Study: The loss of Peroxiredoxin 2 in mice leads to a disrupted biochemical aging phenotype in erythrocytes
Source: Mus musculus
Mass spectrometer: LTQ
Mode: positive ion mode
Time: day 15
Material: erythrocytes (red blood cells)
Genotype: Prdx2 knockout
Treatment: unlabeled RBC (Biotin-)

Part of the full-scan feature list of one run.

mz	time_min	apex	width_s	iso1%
354.2	6.19	9.3e5	16	-
102.2	6.19	4.8e5	25	-
148.9	6.20	6.6e5	8	-
208.7	6.20	2.4e5	12	-
302.6	6.20	1.0e5	4	-
194.8	6.20	4.4e5	8	-
401.4	6.20	9.8e4	4	37
198.8	6.21	3.3e5	21	-
666.2	6.22	1.3e5	2	39
810.5	6.22	1.1e5	8	-
784.5	6.22	5.2e5	4	47
724.3	6.22	1.5e5	4	-
423.1	6.24	3.4e5	4	34
391.1	6.24	1.8e5	14	-
186.9	6.24	1.2e5	14	-
155.1	6.24	9.1e4	14	-
435.3	6.24	3.4e5	3	-
857.2	6.24	1.6e5	2	-
422.4	6.24	1.4e5	2	-
858.6	6.24	1.2e5	3	-
853.6	6.25	3.6e5	3	-
852.4	6.25	2.5e5	3	-
441.4	6.25	1.1e5	4	-
855.6	6.25	1.1e5	2	-
163.0	6.25	1.0e5	9	-
419.0	6.26	1.7e6	3	30
853.0	6.26	4.5e5	3	-
180.1	6.26	3.3e5	4	-
829.6	6.26	2.6e5	3	63
411.9	6.26	1.9e5	8	-
828.7	6.26	1.8e5	8	-
859.0	6.26	1.1e5	4	63
831.5	6.26	9.6e4	5	-
435.6	6.26	4.7e5	2	16
434.2	6.26	1.5e5	3	-
200.0	6.26	9.8e4	18	-
433.2	6.26	9.6e4	3	-
101.2	6.26	9.4e4	16	-
829.2	6.27	2.5e5	4	-
764.2	6.27	1.4e5	2	55
827.8	6.27	1.4e5	4	-
167.0	6.28	1.6e5	48	-
164.9	6.28	5.1e5	5	20
196.8	6.28	2.3e5	17	-
804.9	6.28	9.2e4	6	-
198.0	6.30	1.8e5	15	-
204.1	6.30	1.2e5	7	-
324.3	6.33	1.3e5	15	30
336.8	6.33	1.2e5	4	-
151.1	6.35	2.5e5	21	-
135.1	6.35	1.8e5	18	-
152.1	6.35	1.1e5	32	-
169.1	6.36	1.3e5	41	-
150.1	6.42	1.2e5	19	-
195.8	6.42	1.0e6	17	-
164.0	6.46	2.2e5	23	-
195.2	6.46	2.0e5	4	-
193.9	6.52	1.0e5	18	-
394.5	6.59	9.4e4	4	-
209.8	6.62	1.9e5	28	-
